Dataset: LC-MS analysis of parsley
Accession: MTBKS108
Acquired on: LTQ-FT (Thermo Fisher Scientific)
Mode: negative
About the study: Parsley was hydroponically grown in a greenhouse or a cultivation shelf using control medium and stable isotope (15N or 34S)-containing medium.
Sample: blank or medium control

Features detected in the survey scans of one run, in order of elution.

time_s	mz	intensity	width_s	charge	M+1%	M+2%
1675	1381.8738	7.0e2	22	-	-	-
1680	614.1752	9.9e2	12	-	-	-
1680	552.7589	7.8e2	14	-	-	-
1692	235.9259	9.6e2	65	-	-	-
1694	614.1509	9.3e2	9	-	-	-
1696	690.9204	1.1e3	7	-	-	-
1696	552.7393	9.4e2	10	-	-	-
1702	690.9316	1.2e3	15	-	-	-
1702	789.6326	8.5e2	30	-	-	-
1702	1105.4749	8.5e2	15	-	-	-
1702	502.5006	6.9e2	30	-	-	-
1720	552.7387	9.4e2	18	-	-	-
1736	614.1840	1.3e3	17	-	-	-
1745	235.9260	9.1e2	77	-	-	-
1748	789.6322	9.1e2	17	-	-	-
1750	614.1610	1.3e3	27	-	-	-
1750	690.9278	1.1e3	15	-	-	-
1750	552.7459	1.0e3	29	-	-	-
1750	1381.8192	8.0e2	22	-	-	-
1753	502.5003	6.8e2	35	-	-	-
1765	614.1414	1.1e3	32	-	-	-
1767	552.7220	8.7e2	18	-	-	-
1767	1105.4345	7.7e2	27	-	-	-
1769	614.1296	1.0e3	22	-	-	-
1777	690.9104	1.1e3	30	-	-	-
1777	1381.7804	7.6e2	24	-	-	-
1780	552.7306	1.0e3	33	-	-	-
1780	789.6084	7.8e2	30	-	-	-
1788	235.9260	7.8e2	66	-	-	-
1793	552.7386	9.5e2	38	-	-	-
1795	614.1364	8.9e2	10	-	-	-
1795	614.1266	8.1e2	15	-	-	-
1805	690.9181	1.1e3	42	-	-	-
1816	235.9260	9.7e2	68	-	-	-
1824	614.1803	1.0e3	15	-	-	-
1824	690.9507	9.7e2	12	-	-	-
1824	552.7631	7.8e2	20	-	-	-
1827	690.9371	1.1e3	20	-	-	-
1839	614.1583	1.3e3	32	-	-	-
1839	690.9227	1.1e3	32	-	-	-
1839	552.7442	9.3e2	34	-	-	-
1853	614.1434	1.2e3	19	-	-	-
1855	690.9079	1.2e3	22	-	-	-
1855	552.7315	1.0e3	21	-	-	-
1855	789.6031	8.7e2	20	-	-	-
1868	614.1626	1.3e3	40	-	-	-
1871	552.7548	8.6e2	39	-	-	-
1871	789.6468	7.7e2	23	-	-	-
1874	690.9278	1.1e3	32	-	-	-
1874	552.7441	9.8e2	45	-	-	-
1874	1105.4628	7.4e2	34	-	-	-
1878	789.6289	8.1e2	32	-	-	-
1880	614.1726	1.2e3	37	-	-	-
1880	690.9427	1.1e3	35	-	-	-
1880	235.9260	8.6e2	77	-	-	-
1898	614.1477	1.0e3	21	-	-	-
1909	614.1282	8.4e2	18	-	-	-
1913	1381.7781	8.4e2	47	-	-	-
1922	614.1392	1.3e3	32	-	-	-
1922	552.7259	9.8e2	32	-	-	-
1932	299.0203	1.3e3	46	-	-	-
1932	309.9631	7.1e2	17	-	-	-
1936	690.9051	1.3e3	48	-	-	-
1936	1105.4356	9.0e2	43	-	-	-
1936	789.6031	8.7e2	45	-	-	-
1936	281.9498	8.7e2	54	-	-	-
1939	614.1455	1.4e3	19	-	-	-
1939	552.7330	1.2e3	16	-	-	-
1948	1105.4581	9.1e2	34	-	-	-
1956	614.1572	1.3e3	27	-	-	-
1956	690.9199	1.3e3	67	-	-	-
1958	552.7416	1.1e3	35	-	-	-
1960	235.9259	8.3e2	39	-	-	-
1964	614.1752	1.4e3	13	-	-	-
1964	552.7590	1.3e3	16	-	-	-
1964	690.9423	1.2e3	10	-	-	-
1964	502.5091	7.0e2	16	-	-	-
1969	614.1649	1.2e3	16	-	-	-
1969	690.9320	1.1e3	25	-	-	-
1978	614.1470	1.4e3	38	-	-	-
1978	690.9129	1.2e3	30	-	-	-
1978	552.7346	1.1e3	11	-	-	-
1978	1381.7954	8.8e2	17	-	-	-
1978	789.6118	8.3e2	23	-	-	-
1985	235.9258	8.6e2	60	-	-	-
1989	552.7224	1.1e3	13	-	-	-
2006	690.9011	1.1e3	16	-	-	-
2015	690.9299	1.5e3	37	-	-	-
2015	614.1602	1.4e3	16	-	-	-
2015	552.7448	1.3e3	33	-	-	-
2017	1105.4559	7.9e2	50	-	-	-
2022	1381.7949	8.2e2	32	-	-	-
2029	235.9262	9.7e2	42	-	-	-
2029	690.9385	8.2e2	19	-	-	-
2031	789.6117	9.2e2	14	-	-	-
2041	789.6261	7.8e2	18	-	-	-
2043	614.1339	1.3e3	29	-	-	-
2043	235.9257	8.3e2	58	-	-	-
2051	614.1430	1.4e3	43	-	-	-
2054	1105.4276	8.2e2	40	-	-	-
2056	1381.7688	8.8e2	29	-	-	-
2067	552.7025	1.0e3	19	-	-	-
2071	235.9262	9.0e2	76	-	-	-
2073	614.1141	1.2e3	24	-	-	-
2087	552.7129	1.0e3	16	-	-	-
2089	614.1240	1.1e3	31	-	-	-
2089	789.5855	7.8e2	11	-	-	-
2107	690.8664	1.2e3	13	-	-	-
2116	552.7231	1.1e3	60	-	-	-
2116	1105.4192	8.3e2	30	-	-	-
2118	614.1332	1.3e3	40	-	-	-
2118	690.8969	1.1e3	30	-	-	-
2118	789.5937	8.1e2	30	-	-	-
2136	1381.7781	8.8e2	34	-	-	-
2136	1105.4367	8.7e2	26	-	-	-
2138	552.7359	1.1e3	49	-	-	-
2145	690.9070	1.2e3	28	-	-	-
2145	552.7268	1.0e3	80	-	-	-
2151	614.1257	8.6e2	11	-	-	-
2153	1165.9893	1.4e3	185	-	-	-
2153	614.1591	9.7e2	19	-	-	-
2155	614.1496	1.0e3	19	-	-	-
2155	519.7149	7.1e2	746	-	-	-
2157	789.6118	8.9e2	40	-	-	-
2157	1348.9413	8.4e2	177	-	-	-
2164	690.8957	1.4e3	15	-	-	-
2166	1105.4411	9.4e2	13	-	-	-
2174	518.7157	7.2e2	474	-	-	-
2177	690.8853	1.2e3	23	-	-	-
2181	690.9441	1.1e3	7	-	-	-
2181	552.7580	9.1e2	7	-	-	-
2188	235.9262	8.8e2	18	-	-	-
2188	1381.7779	8.5e2	13	-	-	-
2191	614.1417	1.5e3	22	-	-	-
2191	690.9101	1.3e3	36	-	-	-
2193	1105.4354	8.8e2	11	-	-	-
2193	789.6051	8.2e2	15	-	-	-
2199	235.9260	8.2e2	42	-	-	-
2204	614.1205	1.4e3	7	-	-	-
2206	690.8983	1.2e3	22	-	-	-
2212	552.7422	7.6e2	25	-	-	-
2214	789.6210	7.7e2	27	-	-	-
2229	614.1187	1.6e3	41	-	-	-
2229	690.8728	1.4e3	27	-	-	-
2229	552.7014	1.3e3	31	-	-	-
2229	1105.3957	9.1e2	41	-	-	-
2235	235.9262	7.2e2	34	-	-	-
2235	552.6905	7.2e2	30	-	-	-
2236	502.4588	7.3e2	21	-	-	-
2241	1381.7044	9.9e2	28	-	-	-
2241	1105.3747	8.7e2	32	-	-	-
2241	690.8563	7.3e2	15	-	-	-
2251	552.7094	1.1e3	19	-	-	-
2251	789.5772	1.0e3	34	-	-	-
2262	690.8940	1.2e3	22	-	-	-
2272	552.7374	1.1e3	18	-	-	-
2272	789.6206	8.2e2	13	-	-	-
2274	789.5903	9.3e2	18	-	-	-
2276	614.1519	1.5e3	25	-	-	-
2280	614.1411	1.6e3	34	-	-	-
2280	1105.4316	9.5e2	25	-	-	-
2285	502.4786	6.9e2	34	-	-	-
2287	614.1320	1.5e3	47	-	-	-
2287	690.9045	1.4e3	34	-	-	-
2287	552.7255	1.1e3	22	-	-	-
2298	690.9126	1.4e3	35	-	-	-
2298	552.7311	1.2e3	33	-	-	-
2301	789.6198	8.7e2	13	-	-	-
2301	1105.4555	8.5e2	13	-	-	-
2311	690.9253	1.3e3	32	-	-	-
2322	517.9688	7.2e2	750	-	-	-
2324	552.7369	1.0e3	37	-	-	-
2326	690.9027	1.2e3	9	-	-	-
2326	520.4669	9.1e2	746	-	-	-
2328	1105.4139	8.7e2	13	-	-	-
2331	614.1282	1.2e3	12	-	-	-
2331	552.7166	8.7e2	12	-	-	-
2333	690.8727	8.5e2	22	-	-	-
2336	1348.9413	8.0e2	74	-	-	-
2338	614.1483	1.7e3	15	-	-	-
2338	690.9177	1.5e3	37	-	-	-
2338	345.4618	6.8e2	34	-	-	-
2341	789.6100	1.0e3	39	-	-	-
2343	552.7416	1.2e3	18	-	-	-
2343	789.6238	8.8e2	18	-	-	-
2348	1381.8023	9.1e2	44	-	-	-
2348	219.8447	7.0e2	37	-	-	-
2359	520.7179	1.4e3	949	-	-	-
2359	519.9641	1.2e3	10	-	-	-
2359	960.9730	7.2e2	49	-	-	-
2363	690.9056	1.0e3	11	-	-	-
2365	614.1505	1.5e3	39	-	-	-
2365	552.7394	1.0e3	17	-	-	-
2365	502.4948	6.9e2	50	-	-	-
2377	502.4846	7.3e2	24	-	-	-
2382	552.7445	1.1e3	15	-	-	-
2390	552.7319	1.2e3	8	-	-	-
2396	690.9038	7.4e2	16	-	-	-
2401	614.1625	1.4e3	48	-	-	-
2401	690.9316	1.4e3	55	-	-	-
